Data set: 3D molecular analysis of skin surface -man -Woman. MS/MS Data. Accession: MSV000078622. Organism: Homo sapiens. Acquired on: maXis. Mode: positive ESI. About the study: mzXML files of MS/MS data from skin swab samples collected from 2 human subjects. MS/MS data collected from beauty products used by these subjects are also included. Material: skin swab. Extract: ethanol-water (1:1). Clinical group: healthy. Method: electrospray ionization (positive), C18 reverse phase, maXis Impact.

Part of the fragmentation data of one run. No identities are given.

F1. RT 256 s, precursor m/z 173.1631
major (above 20% of base peak): 112.923; 115.039; 116.106; 125.136; 128.987; 130.842; 132.008; 142.974; 148.974; 156.016; 157.998; 158.117; 171.138
minor (below 20%): 134.074

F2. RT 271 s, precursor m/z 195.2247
major (above 20% of base peak): 113.944; 138.963; 149.181; 150.943; 154.962; 162.933; 177.088; 178.997

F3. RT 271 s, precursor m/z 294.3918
major (above 20% of base peak): 102.093; 106.022; 117.996; 118.992; 119.088; 142.121; 144.023; 149.952; 160.134; 171.004; 207.055; 209.236; 212.975; 213.131; 221.050; 227.144; 235.048; 244.971; 275.153; 277.216; 288.808
minor (below 20%): 237.007; 249.202; 254.990; 274.856

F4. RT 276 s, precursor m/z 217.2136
major (above 20% of base peak): 128.006; 128.944; 135.001; 157.976; 174.986; 177.104; 181.988; 199.056; 199.132; 200.068; 201.007; 214.799

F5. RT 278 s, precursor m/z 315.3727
major (above 20% of base peak): 123.882; 134.999; 173.078; 221.032; 223.131; 228.959; 274.268; 276.005; 277.186; 277.242; 279.230; 296.836; 299.186; 299.251; 313.301
minor (below 20%): 237.890

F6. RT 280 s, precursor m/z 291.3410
major (above 20% of base peak): 98.988; 100.990; 102.091; 112.110; 140.063; 160.132; 161.140; 212.017; 217.048; 225.157; 273.212; 289.143; 289.224
minor (below 20%): 137.902

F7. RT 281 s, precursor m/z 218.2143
major (above 20% of base peak): 77.980; 107.006; 119.071; 129.990; 175.026; 179.114; 181.120; 192.006; 193.000; 196.136; 198.972; 199.096; 216.157

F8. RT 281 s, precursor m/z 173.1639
major (above 20% of base peak): 113.134; 113.900; 125.132; 128.985; 130.088; 131.997; 138.119; 144.001; 150.011; 171.136

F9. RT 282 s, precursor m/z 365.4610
major (above 20% of base peak): 197.076; 200.846; 210.912; 231.168; 240.244; 262.212; 272.003; 305.232; 307.280; 308.006; 308.928; 322.286; 323.209; 361.332; 363.749; 363.817
minor (below 20%): 193.246

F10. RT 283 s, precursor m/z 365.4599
major (above 20% of base peak): 127.031; 183.166; 209.118; 213.986; 240.234; 243.049; 262.208; 275.978; 280.986; 281.022; 286.213; 307.133; 307.265; 308.275; 327.112; 330.009; 339.213; 345.221; 349.299
minor (below 20%): 174.837; 261.046; 306.015; 363.931

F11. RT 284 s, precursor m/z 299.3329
major (above 20% of base peak): 133.988; 212.026; 235.170; 242.095; 251.115; 257.246; 273.136; 281.052; 283.098; 283.171; 290.816

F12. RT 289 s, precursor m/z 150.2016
major (above 20% of base peak): 102.048; 111.051; 120.058; 121.065; 132.006; 141.084; 147.022; 148.091
minor (below 20%): 131.002

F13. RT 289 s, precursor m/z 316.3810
major (above 20% of base peak): 127.035; 129.959; 131.926; 215.956; 225.883; 237.249; 249.083; 259.131; 265.048; 267.116; 277.790; 278.035; 278.264; 285.013

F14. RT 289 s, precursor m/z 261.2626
major (above 20% of base peak): 132.116; 165.069; 172.111; 202.989; 219.102; 219.965; 232.996; 259.073; 259.252
minor (below 20%): 112.060

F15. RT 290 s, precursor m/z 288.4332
major (above 20% of base peak): 142.128; 146.879; 147.910; 157.024; 158.112; 189.133; 236.034; 244.989; 247.049; 253.125; 256.859; 268.869; 270.277; 273.216; 286.284
minor (below 20%): 196.022

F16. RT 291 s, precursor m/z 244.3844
major (above 20% of base peak): 109.068; 112.005; 125.034; 134.999; 137.116; 143.932; 192.136; 229.065; 234.204; 241.044

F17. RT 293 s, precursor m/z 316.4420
major (above 20% of base peak): 144.102; 166.976; 179.943; 196.968; 198.193; 213.082; 216.772; 222.977; 225.937; 227.925; 248.233; 249.124; 250.254; 251.258; 254.117; 257.120; 259.019; 269.035; 276.022; 280.265; 280.306; 281.273; 297.337; 298.261; 298.956
minor (below 20%): 196.940; 314.864

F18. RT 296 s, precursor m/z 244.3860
major (above 20% of base peak): 107.963; 130.997; 132.986; 151.163; 158.015; 171.023; 242.172
minor (below 20%): 185.926

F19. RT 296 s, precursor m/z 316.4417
major (above 20% of base peak): 122.061; 174.036; 195.994; 212.983; 223.045; 230.811; 250.249; 253.283; 258.900; 260.238; 271.891; 274.928; 276.948; 280.264; 281.262; 297.097; 298.271; 314.941

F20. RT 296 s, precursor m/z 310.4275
major (above 20% of base peak): 104.935; 107.045; 119.964; 144.960; 147.038; 161.097; 205.010; 228.992; 229.076; 230.890; 236.900; 237.084; 278.015

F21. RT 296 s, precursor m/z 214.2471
major (above 20% of base peak): 139.914; 177.088; 179.146; 183.098; 191.783; 195.070; 198.106; 199.132; 212.035
minor (below 20%): 174.164

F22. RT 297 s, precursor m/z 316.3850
major (above 20% of base peak): 128.996; 168.970; 196.067; 221.926; 235.909; 249.036; 258.193; 277.879; 280.255; 312.281
minor (below 20%): 312.383

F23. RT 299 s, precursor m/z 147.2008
major (above 20% of base peak): 97.987; 103.957; 112.009; 120.108; 123.959; 131.958; 132.004; 132.070; 133.938; 133.958; 142.121; 144.978

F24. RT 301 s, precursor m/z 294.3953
major (above 20% of base peak): 150.933; 158.121; 160.130; 211.977; 237.982; 248.044; 251.081; 280.889; 292.805
minor (below 20%): 193.152; 236.217

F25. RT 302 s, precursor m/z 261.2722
major (above 20% of base peak): 177.997; 182.789; 202.947; 205.845; 219.013; 221.026; 241.003; 259.144; 259.204

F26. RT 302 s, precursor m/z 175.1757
major (above 20% of base peak): 104.008; 128.983; 130.038; 131.930; 137.013; 158.008; 158.113; 161.105; 173.077; 173.146
minor (below 20%): 115.036

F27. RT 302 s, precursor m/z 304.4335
major (above 20% of base peak): 134.964; 213.960; 244.992; 258.020; 265.087; 268.099; 280.972; 284.929
minor (below 20%): 166.999

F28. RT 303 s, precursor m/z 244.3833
major (above 20% of base peak): 100.994; 109.842; 180.119; 188.021; 203.006; 226.173; 232.796
minor (below 20%): 103.001; 182.980

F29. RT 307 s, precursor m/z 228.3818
major (above 20% of base peak): 107.082; 115.064; 118.126; 149.938; 153.048; 158.962; 163.025; 163.073; 169.122; 171.019; 183.980; 184.975; 186.950; 186.985; 188.021; 189.013; 191.026; 194.016; 204.019; 226.182
minor (below 20%): 197.837

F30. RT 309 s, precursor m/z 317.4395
major (above 20% of base peak): 91.052; 161.997; 167.880; 207.172; 243.046; 254.244; 263.237; 264.246; 277.906; 315.139; 315.225

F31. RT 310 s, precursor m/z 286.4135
major (above 20% of base peak): 138.998; 140.956; 141.974; 144.099; 145.951; 148.998; 213.064; 221.159; 225.112; 225.144; 225.988; 231.180; 237.105; 244.994; 264.951; 268.262; 269.262
minor (below 20%): 106.086; 145.135; 193.996; 201.111; 202.057; 215.240; 215.976; 221.245; 266.914; 268.213; 270.260; 280.296

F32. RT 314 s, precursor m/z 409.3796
major (above 20% of base peak): 123.935; 127.035; 134.998; 201.851; 213.986; 227.084; 278.042; 302.935; 320.011; 320.239; 325.179; 326.084; 336.062; 336.923; 337.212; 348.891; 351.244; 367.942; 393.277; 406.002; 407.197; 407.242; 409.381

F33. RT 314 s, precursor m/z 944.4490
major (above 20% of base peak): 135.004; 234.877; 251.090; 325.154; 461.847; 492.994; 564.798; 568.255; 582.925; 651.996; 657.123; 688.966; 695.731; 697.921; 723.992; 739.926; 765.892; 776.746; 787.307; 787.938; 809.878; 815.925; 831.912; 833.077; 862.912; 864.883; 898.452; 898.524; 899.144; 911.946
minor (below 20%): 790.213; 843.658

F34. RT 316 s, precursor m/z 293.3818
major (above 20% of base peak): 160.130; 196.108; 221.971; 272.870
minor (below 20%): 211.980; 253.106; 273.209

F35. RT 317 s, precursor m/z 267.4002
major (above 20% of base peak): 96.020; 133.965; 135.001; 195.243; 203.965; 241.158
minor (below 20%): 94.016

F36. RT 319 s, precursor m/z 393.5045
major (above 20% of base peak): 123.117; 147.151; 184.910; 194.915; 237.151; 242.997; 252.796; 256.062; 295.197; 302.915; 302.966; 324.871; 349.977; 374.164; 378.324; 385.725; 391.209
minor (below 20%): 300.285

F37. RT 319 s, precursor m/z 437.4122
major (above 20% of base peak): 191.207; 212.884; 218.819; 255.791; 282.087; 309.107; 319.919; 327.188; 339.214; 351.736; 353.010; 375.273; 381.174; 381.236; 397.078; 418.306; 428.118; 429.812; 432.837; 432.903; 435.386
minor (below 20%): 400.695

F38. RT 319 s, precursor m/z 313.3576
major (above 20% of base peak): 107.087; 199.054; 205.968; 211.201; 221.035; 226.970; 240.265; 242.863; 251.024; 255.982; 257.011; 277.140

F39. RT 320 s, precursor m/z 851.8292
major (above 20% of base peak): 437.193
minor (below 20%): 226.766; 380.821; 436.870; 438.207; 438.681; 439.193; 439.948; 440.387; 441.402; 451.907; 462.882; 547.948; 572.155; 581.997; 593.120; 611.741; 626.017; 644.361; 672.808; 740.878; 755.033; 765.534; 766.376; 766.988; 767.330; 767.550; 767.958; 785.967; 789.189

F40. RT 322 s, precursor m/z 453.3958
major (above 20% of base peak): 186.942; 199.020; 278.955; 315.002; 333.906; 348.932; 367.215; 369.854; 380.713; 394.834; 395.906; 407.893; 411.138; 426.485; 429.239
minor (below 20%): 445.459
